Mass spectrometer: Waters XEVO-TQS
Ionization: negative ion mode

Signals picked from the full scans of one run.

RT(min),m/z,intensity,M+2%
3.60,478.723,3.0e6,-
3.60,479.299,2.6e6,-
3.60,479.107,2.4e6,-
3.60,264.849,1.8e6,-
3.60,479.555,1.5e6,-
3.60,134.887,1.5e6,-
3.60,136.168,1.3e6,-
3.60,117.281,1.2e6,-
3.60,59.786,9.6e5,-
3.65,450.173,8.1e6,-
3.65,255.054,7.9e6,-
3.65,450.302,6.0e6,-
3.65,449.853,5.7e6,-
3.65,477.955,5.2e6,-
3.65,283.414,4.9e6,-
3.65,449.725,4.7e6,-
3.65,449.661,3.9e6,-
3.65,117.025,3.0e6,-
3.65,450.878,3.0e6,-
3.65,265.169,2.2e6,-
3.65,134.695,2.2e6,-
3.65,134.631,1.9e6,-
3.65,95.064,1.8e6,-
3.65,478.915,1.8e6,-
3.65,256.398,1.7e6,-
3.65,134.759,1.7e6,-
3.65,118.945,1.7e6,-
3.65,478.979,1.6e6,-
3.65,264.657,1.6e6,-
3.65,479.491,1.5e6,-
3.65,77.137,1.5e6,-
3.69,255.118,7.8e6,-
3.69,449.981,5.9e6,-
3.69,450.622,3.9e6,-
3.69,478.595,3.7e6,-
3.69,283.542,3.1e6,-
3.69,478.851,2.7e6,-
3.69,95.000,2.3e6,-
3.69,94.680,2.2e6,-
3.69,135.783,2.0e6,-
3.69,95.256,1.9e6,-
3.69,114.464,1.9e6,-
3.69,114.592,1.8e6,-
3.69,255.886,1.8e6,-
3.69,95.128,1.6e6,-
3.69,451.710,1.6e6,-
3.69,118.625,1.5e6,-
3.69,325.217,1.4e6,-
3.69,576.020,1.2e6,-
3.69,604.120,1.1e6,-
3.69,135.719,1.1e6,-
3.69,227.142,9.5e5,-
3.73,449.917,6.2e6,-
3.73,282.838,6.0e6,-
3.73,61.451,3.5e6,-
3.73,451.326,2.5e6,-
3.73,114.848,2.4e6,-
3.73,116.704,2.4e6,-
3.73,264.785,2.3e6,-
3.73,498.951,2.3e6,-
3.73,94.808,2.3e6,-
3.73,479.235,2.2e6,-
3.73,135.847,2.1e6,-
3.73,115.104,2.0e6,-
3.73,256.014,1.8e6,-
3.73,255.950,1.8e6,-
3.73,94.744,1.7e6,-
3.73,311.198,1.6e6,-
3.73,576.148,1.0e6,-
3.78,254.926,8.1e6,-
3.78,449.789,5.7e6,-
3.78,477.891,3.9e6,-
3.78,94.872,3.0e6,-
3.78,479.427,2.8e6,-
3.78,115.168,2.4e6,-
3.78,94.936,2.2e6,-
3.78,116.512,2.1e6,-
3.78,136.104,2.0e6,-
3.78,498.439,1.9e6,-
3.78,256.270,1.9e6,-
3.78,324.961,1.8e6,-
3.78,116.576,1.8e6,-
3.78,265.361,1.7e6,-
3.78,119.201,1.5e6,-
3.78,479.683,1.4e6,-
3.78,283.990,1.3e6,-
3.78,136.680,1.3e6,-
3.78,399.283,1.2e6,-
3.78,269.202,1.0e6,-
3.82,61.643,6.7e6,-
3.82,61.579,6.0e6,-
3.82,282.774,5.0e6,-
3.82,477.699,3.1e6,-
3.82,146.987,3.1e6,-
3.82,114.912,2.9e6,-
3.82,117.089,2.8e6,-
3.82,114.976,2.7e6,-
3.82,479.363,2.5e6,-
3.82,118.753,2.0e6,-
3.82,95.192,1.9e6,-
3.82,146.539,1.8e6,-
3.82,94.616,1.4e6,-
3.82,283.926,1.4e6,-
3.82,398.515,1.3e6,-
3.82,498.695,1.3e6,-
3.82,114.400,1.2e6,-
3.82,119.265,1.2e6,-
3.82,479.811,9.7e5,-
3.87,61.899,7.9e6,-
3.87,62.219,6.8e6,-
3.87,478.339,6.3e6,-
3.87,151.213,6.1e6,-
3.87,478.147,4.9e6,-
3.87,478.211,4.3e6,-
3.87,147.115,2.3e6,-
3.87,135.911,2.2e6,-
3.87,119.009,2.1e6,-
3.87,119.137,1.8e6,-
3.87,117.217,1.6e6,-
3.87,284.118,1.6e6,-
3.87,118.689,1.5e6,-
3.87,398.963,1.4e6,-
3.87,284.630,1.4e6,-
3.87,311.262,1.3e6,-
3.87,240.906,1.2e6,-
3.87,89.046,1.2e6,-
3.87,397.490,1.0e6,-
3.87,59.402,7.9e5,-
3.91,62.091,8.3e6,-
3.91,478.403,6.2e6,-
3.91,62.283,3.7e6,-
3.91,114.656,3.1e6,-
3.91,114.784,2.6e6,-
3.91,449.597,2.5e6,-
3.91,451.518,2.0e6,-
3.91,576.276,1.6e6,-
3.91,156.847,1.2e6,-
3.95,114.720,2.5e6,-
3.95,135.527,1.7e6,-
3.95,256.206,1.6e6,-
3.95,241.098,1.0e6,-
3.95,266.897,9.1e5,-
3.95,92.952,8.7e5,-
4.00,146.859,4.3e6,-
4.00,147.051,3.7e6,-
4.00,146.667,3.3e6,-
4.00,146.603,2.4e6,-
4.00,147.244,2.2e6,-
4.00,172.724,2.1e6,-
4.00,116.833,1.7e6,-
4.00,147.308,1.6e6,-
4.00,399.347,1.3e6,-
4.04,498.631,1.2e6,-
4.08,62.155,7.0e6,-
4.08,61.963,6.7e6,-
4.08,265.041,2.4e6,-
4.08,140.393,2.0e6,-
4.13,62.027,7.5e6,-
4.13,140.457,4.6e6,-
4.13,200.445,3.2e6,-
4.13,115.040,3.1e6,-
4.13,252.685,1.8e6,-
4.13,150.445,1.5e6,-
4.13,283.798,1.2e6,-
4.13,59.979,1.2e6,-
4.13,172.596,1.2e6,-
4.17,141.161,8.8e6,-
4.17,200.894,7.6e6,-
4.17,200.637,5.0e6,-
4.17,253.326,1.7e6,-
4.17,203.134,1.4e6,-
4.17,202.494,1.2e6,-
4.22,141.097,9.2e6,-
4.22,141.353,2.7e6,-
4.22,116.961,2.6e6,-
4.22,298.522,2.5e6,-
4.22,179.831,2.5e6,-
4.22,298.714,1.8e6,-
4.22,141.417,1.7e6,-
4.22,126.116,9.3e5,-
4.26,140.841,9.4e6,-
4.26,140.777,8.6e6,-
4.26,450.302,8.5e6,-
4.26,254.798,8.3e6,-
4.26,140.649,7.9e6,-
4.26,140.713,7.8e6,-
4.26,451.262,6.1e6,-
4.26,451.198,6.0e6,-
4.26,140.521,5.8e6,-
4.26,158.960,5.6e6,-
4.26,451.134,5.3e6,-
4.26,201.278,5.1e6,-
4.26,158.639,4.7e6,-
4.26,158.703,4.6e6,-
4.26,254.606,4.2e6,-
4.26,159.088,4.1e6,-
4.26,158.832,4.0e6,-
4.26,451.390,4.0e6,-
4.26,451.326,3.6e6,-
4.26,158.575,3.5e6,-
